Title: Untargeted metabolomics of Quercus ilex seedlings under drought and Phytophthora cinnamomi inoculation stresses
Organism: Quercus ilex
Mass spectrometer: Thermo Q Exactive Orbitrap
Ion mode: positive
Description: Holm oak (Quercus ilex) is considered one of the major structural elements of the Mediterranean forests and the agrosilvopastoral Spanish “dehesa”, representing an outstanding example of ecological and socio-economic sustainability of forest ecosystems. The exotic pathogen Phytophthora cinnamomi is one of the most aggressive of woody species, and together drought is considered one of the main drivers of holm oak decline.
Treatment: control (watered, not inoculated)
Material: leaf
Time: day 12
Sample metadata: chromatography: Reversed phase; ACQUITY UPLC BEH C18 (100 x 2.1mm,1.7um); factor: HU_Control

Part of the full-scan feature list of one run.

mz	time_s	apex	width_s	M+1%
397.185	351	2.7e6	4	23
442.191	351	2.6e6	3	-
335.133	351	2.3e6	3	15
447.146	351	7.2e6	2	21
249.112	351	4.8e6	3	15
245.085	351	2.4e6	3	-
145.086	351	2.2e6	3	-
492.207	351	1.6e6	3	28
185.114	351	1.2e7	3	8
471.183	351	9.2e6	3	23
191.143	351	9.0e6	3	-
409.183	351	5.2e6	4	22
163.133	351	4.7e6	3	10
133.101	351	4.7e6	3	13
406.243	351	3.3e6	3	21
432.164	351	3.0e6	3	26
173.132	351	2.5e6	3	13
413.178	351	2.2e6	3	20
238.141	351	1.8e6	3	-
231.195	352	2.3e6	3	15
195.174	352	1.4e6	3	-
216.159	352	5.7e6	3	13
177.163	352	1.9e6	3	-
325.128	352	2.7e6	5	16
114.091	352	2.6e6	3	-
449.201	352	2.4e6	3	27
449.107	352	2.3e6	3	26
466.226	352	1.9e6	3	25
591.261	352	1.1e7	4	26
583.453	353	4.5e6	3	40
586.306	353	2.3e6	3	27
631.128	353	1.2e7	3	32
302.690	353	6.6e6	3	36
569.279	353	6.2e6	3	28
611.484	353	5.3e6	3	35
653.110	353	2.5e6	3	35
209.114	353	2.4e6	3	-
294.708	353	2.3e6	3	27
331.174	353	2.1e6	4	17
304.117	353	1.6e6	3	-
479.188	354	4.5e6	3	22
474.233	354	1.6e6	3	25
167.022	354	1.5e6	43	-
219.101	354	3.7e6	3	16
211.096	354	2.2e6	4	17
539.269	354	1.8e6	3	30
561.251	354	4.3e6	3	28
396.309	354	1.9e6	3	38
462.175	355	2.3e6	3	31
196.003	355	7.7e6	158	-
350.217	355	4.4e6	3	19
461.856	355	2.3e6	3	56
472.847	355	2.2e6	2	61
815.311	355	1.6e6	3	44
503.151	355	1.4e6	3	29
149.096	356	9.8e6	3	10
627.240	356	5.7e6	2	31
134.996	356	5.7e6	14	-
275.091	356	4.2e6	3	18
225.148	356	4.0e6	5	-
231.135	356	3.5e6	3	16
523.178	356	1.8e6	2	26
207.102	356	1.4e6	3	-
321.130	356	5.2e6	3	17
299.148	356	2.8e6	3	17
379.305	356	1.6e6	4	19
191.104	356	1.4e6	3	-
485.198	356	4.3e6	4	22
401.287	356	3.1e6	3	26
547.214	356	2.4e6	3	29
408.222	356	2.0e6	3	18
451.157	357	4.4e6	3	26
293.101	357	1.4e6	3	-
531.240	357	1.6e6	3	26
95.085	357	2.3e6	3	-
407.190	357	1.5e6	3	-
177.163	358	6.9e6	3	14
397.219	358	6.8e6	3	21
107.085	358	6.7e6	3	9
595.214	358	5.2e6	2	36
347.148	358	5.2e6	3	21
399.271	358	4.8e6	3	21
195.174	358	4.7e6	3	15
345.133	358	4.4e6	3	22
375.143	358	4.2e6	3	22
425.201	358	2.8e6	3	16
508.214	358	2.1e6	3	31
392.264	358	2.1e6	3	25
247.130	358	1.9e6	5	-
475.178	358	1.9e6	5	-
593.219	358	1.8e6	2	28
442.227	358	1.8e6	3	22
427.157	358	1.7e6	3	-
135.080	358	3.6e6	3	11
175.148	358	2.5e6	3	18
327.158	358	1.9e6	3	23
163.148	358	1.5e6	3	-
416.263	358	5.4e6	3	23
149.132	358	4.3e6	3	-
501.230	358	3.5e6	3	26
211.169	358	3.2e6	3	14
763.386	358	2.5e6	2	47
459.210	358	2.0e6	3	-
173.132	358	1.6e6	3	-
417.211	359	6.8e6	3	26
535.214	359	1.8e6	3	27
337.209	359	1.8e6	3	-
565.225	359	1.6e6	3	36
315.227	359	1.5e6	3	-
121.101	359	1.0e7	5	10
452.248	359	9.5e6	3	24
435.222	359	7.3e6	3	26
476.212	359	4.1e6	3	-
403.157	359	3.5e6	3	18
237.088	359	3.2e6	3	24
345.169	359	3.2e6	4	19
221.117	359	2.2e6	3	-
451.193	359	1.4e6	3	32
385.163	359	1.4e6	4	-
181.086	359	1.4e6	8	-
529.203	359	1.3e7	3	28
477.211	359	1.0e7	3	29
524.248	359	8.3e6	3	30
227.164	359	5.7e6	3	14
249.146	359	4.1e6	3	15
227.127	359	3.4e6	3	14
343.153	359	2.1e6	3	26
441.190	359	1.9e6	3	31
459.183	359	1.8e6	3	-
335.133	359	1.7e6	6	-
168.102	359	1.4e6	3	-
165.091	360	2.4e6	3	-
449.107	360	9.9e6	3	25
171.149	360	5.1e6	3	10
511.178	360	3.9e6	3	23
473.162	360	3.4e6	3	23
471.089	360	2.8e6	3	26
205.083	360	3.5e6	3	13
287.054	360	2.8e6	3	19
609.212	360	1.4e6	3	32
461.162	361	1.4e6	2	-
325.128	361	7.8e6	3	19
211.096	361	4.0e6	4	12
523.217	361	3.4e6	3	26
307.117	361	1.6e6	3	-
505.206	361	1.6e6	3	31
615.133	361	1.4e6	3	34
131.049	361	9.1e6	3	8
377.159	361	8.2e6	3	22
558.254	361	6.4e6	3	29
471.183	361	3.9e6	4	23
495.243	361	2.9e6	3	25
167.070	361	2.9e6	4	-
487.195	361	2.5e6	3	28
607.235	361	1.6e6	3	33
512.269	361	1.6e6	3	23
103.054	361	1.6e6	3	-
547.235	361	1.5e6	3	30
449.201	361	1.5e6	3	22
359.148	362	1.8e6	4	24
340.259	362	4.3e6	3	41
219.101	362	2.6e6	6	14
507.220	362	1.9e6	4	28
172.978	362	1.6e6	20	-
416.797	363	1.2e7	3	49
810.605	363	3.0e6	3	54
371.167	363	2.1e6	4	20
181.038	363	1.5e6	43	-
331.174	363	1.5e6	5	19
211.169	363	8.9e6	3	15
539.269	363	6.7e6	3	24
251.161	363	3.9e6	3	12
433.206	363	2.0e6	6	23
415.195	363	1.8e6	5	21
556.296	363	3.3e6	3	29
289.112	363	2.2e6	3	29
225.148	364	3.4e6	5	14
521.162	364	1.5e6	4	24
427.193	364	4.6e6	4	24
471.219	364	3.4e6	5	-
499.180	364	1.7e6	3	24
361.164	364	1.1e7	3	22
317.065	364	4.2e6	3	19
413.156	364	3.3e6	3	24
489.230	364	3.2e6	4	24
501.099	365	7.5e6	3	26
411.198	365	3.6e6	5	24
579.203	365	5.8e6	3	32
383.146	365	5.5e6	3	22
509.128	365	3.4e6	3	29
162.991	365	1.7e6	64	-
473.199	365	2.7e6	3	26
501.230	365	1.8e6	3	26
419.097	365	1.7e6	3	22
172.978	365	1.6e6	6	-
441.209	366	3.9e6	3	22
417.282	366	2.2e6	6	24
487.193	366	1.4e6	3	27
531.240	366	1.4e6	4	24
453.173	366	1.4e6	4	-
579.220	366	2.3e6	5	33
249.112	366	3.7e6	3	16
137.132	366	2.9e6	3	-
401.287	367	6.2e6	3	21
590.280	367	3.6e6	3	-
129.054	367	2.6e6	3	-
537.232	367	1.9e6	3	30
379.305	367	1.7e6	3	24
306.104	367	1.7e6	2	31
581.235	367	6.6e6	3	33
255.090	367	3.4e6	3	13
170.154	367	3.1e6	2	-
188.164	367	2.3e6	2	-
197.081	367	2.1e6	3	-
209.153	368	7.3e6	3	13
371.206	368	5.3e6	3	22
167.143	368	1.9e6	3	-
371.148	368	1.9e6	3	27
369.151	368	1.5e6	3	-
169.122	368	9.0e6	3	13
393.187	368	8.0e6	3	27
413.213	368	4.1e6	3	22
469.185	368	3.6e6	3	28
345.169	368	2.8e6	4	17
511.178	368	2.2e6	3	-
575.267	368	1.4e6	4	-
93.070	368	4.3e6	3	-
91.054	368	2.4e6	2	-
609.212	368	1.5e6	3	-
221.117	368	1.5e6	3	-
237.148	368	1.4e6	3	-
79.054	369	2.3e6	1	-
515.188	369	1.9e6	3	27
529.389	369	1.8e6	3	69
301.095	369	1.4e6	4	-
293.086	369	1.4e6	3	-
223.073	369	5.1e6	3	-
373.182	369	1.7e6	3	-
122.072	369	1.6e6	3	-
422.137	369	1.1e7	3	29
435.222	369	4.9e6	3	22
427.193	369	4.8e6	3	24
391.196	369	3.7e6	3	31
107.049	369	3.3e6	3	-
91.054	369	3.1e6	3	-
103.054	369	2.1e6	3	-
81.070	370	1.2e7	3	8
95.085	370	1.0e7	3	11
591.283	370	9.1e6	2	36
119.085	370	5.9e6	3	9
606.247	370	5.3e6	3	43
199.132	370	4.3e6	3	14
351.216	370	4.0e6	2	20
413.190	370	4.0e6	3	25
333.205	370	3.7e6	3	23
453.179	370	3.5e6	3	23
425.146	370	3.4e6	3	-
241.036	370	2.7e6	4	-
208.054	370	2.4e6	4	-
191.125	370	2.0e6	3	-
495.183	370	1.9e6	3	-
315.195	370	1.9e6	3	-
391.208	370	1.9e6	3	-
335.133	370	1.9e6	3	-
106.077	370	1.7e6	3	-
413.143	370	1.7e6	3	29
575.305	370	1.6e6	2	48
388.200	370	1.5e6	2	-
427.141	370	1.5e6	2	-
202.143	370	1.2e7	3	13
109.065	370	7.4e6	3	-
230.175	370	5.6e6	4	-
221.153	370	2.4e6	3	-
261.145	370	2.3e6	3	-
777.307	370	2.0e6	5	50
505.150	370	2.0e6	3	-
302.081	370	1.9e6	4	-
270.054	370	1.8e6	3	-
325.161	370	1.6e6	4	-
166.089	370	1.6e6	3	-
316.060	370	1.4e6	5	-
168.133	370	1.4e6	3	-
505.224	370	9.5e6	3	22
535.177	370	4.8e6	3	33
483.242	370	3.9e6	3	23
525.157	370	3.1e6	3	27
270.072	370	3.0e6	4	-
475.178	370	2.8e6	3	-
253.091	370	2.6e6	4	-
367.161	370	2.1e6	3	-
131.085	370	2.0e6	3	-
97.064	370	1.6e6	4	-
545.256	371	3.8e6	3	-
657.250	371	3.8e6	3	38
485.198	371	2.7e6	4	24
339.141	371	8.6e6	3	14
383.153	371	2.6e6	2	38
421.153	371	1.7e6	2	-
191.104	372	6.8e6	3	10
477.211	372	6.5e6	3	26
447.183	372	3.7e6	3	20
459.220	372	3.4e6	5	24
459.200	372	2.0e6	3	30
539.268	372	1.9e6	3	-
525.231	372	1.8e6	3	27
183.138	372	1.6e6	4	-
265.140	372	1.0e7	3	15
329.159	372	9.9e6	3	19
225.148	372	9.3e6	4	14
560.269	372	9.3e6	3	31
507.221	372	4.9e6	3	30
561.251	372	4.3e6	4	28
151.111	372	3.4e6	5	14
315.158	372	3.3e6	3	25
489.211	372	2.4e6	3	30
283.153	372	2.0e6	3	19
343.138	372	1.5e6	4	-
293.138	372	1.5e6	4	-
390.143	372	1.4e6	2	34
563.339	372	1.4e6	4	30
574.247	372	1.4e6	3	-
216.123	372	1.3e7	3	9
195.101	372	1.1e7	3	12
213.112	372	1.1e7	3	12
227.127	372	9.2e6	3	14
135.080	372	8.4e6	3	11
579.202	372	5.5e6	3	29
199.096	372	4.2e6	3	12
283.048	372	3.2e6	3	-
260.185	372	2.8e6	3	17
153.091	372	2.6e6	3	-
284.034	372	1.6e6	5	-
209.080	372	5.0e6	6	16
291.098	372	3.8e6	3	30
595.235	373	4.9e6	4	32
473.198	373	1.8e6	6	-
325.127	373	3.9e6	5	18
211.093	373	3.1e6	3	-
503.209	373	1.7e6	3	24
411.198	373	1.6e6	5	21
217.143	373	1.5e6	3	-
463.324	374	8.2e6	3	24
165.091	374	5.4e6	3	11
247.130	374	4.6e6	3	15
441.343	374	4.4e6	3	29
399.271	374	4.1e6	4	23
131.049	374	3.8e6	4	10
377.159	374	2.4e6	3	29
461.198	374	2.2e6	3	21
461.162	374	1.7e6	3	-
558.254	374	1.5e6	3	27
227.164	374	3.2e6	3	14
241.143	374	1.8e6	3	-
134.996	374	5.6e6	7	-
413.179	374	1.5e6	6	-
373.221	375	1.1e7	3	22
207.138	375	1.0e7	4	13
395.203	375	8.3e6	3	21
517.225	375	5.6e6	4	25
171.137	375	2.8e6	4	-
453.172	375	2.6e6	3	20
249.146	375	2.4e6	3	-
378.248	375	2.0e6	3	23
431.190	375	1.7e6	3	21
172.978	375	1.6e6	7	-
165.127	375	6.7e6	3	12
211.169	375	5.6e6	3	16
404.227	375	2.8e6	3	22
193.158	375	2.4e6	4	15
449.107	375	2.0e6	3	24
189.127	375	1.6e6	4	-
350.217	375	4.5e6	3	17
333.190	375	4.1e6	3	19
495.243	375	2.7e6	4	25
475.214	376	8.1e6	3	23
378.236	376	7.0e6	2	18
473.339	376	6.8e6	2	57
356.254	376	3.4e6	3	21
223.132	376	3.0e6	3	14
325.162	376	2.8e6	2	-
462.348	376	1.1e7	3	57
769.266	376	2.2e6	3	42
407.791	376	1.7e6	3	56
313.164	376	1.4e6	4	-
453.232	376	4.2e6	3	23
269.069	377	7.9e6	3	16
396.801	377	6.9e6	3	49
125.059	377	4.6e6	3	11
75.499	377	2.4e6	1	-
302.081	377	1.4e6	3	-
77.941	377	5.5e6	2	-
431.227	377	1.5e6	3	-
815.310	377	1.4e6	2	53
362.241	377	9.1e6	3	41
77.943	377	5.7e6	4	-
199.132	377	2.5e6	3	-
449.237	377	2.0e6	3	25
78.053	377	1.9e6	4	-
78.054	377	1.9e6	4	-
131.085	377	1.8e6	3	-
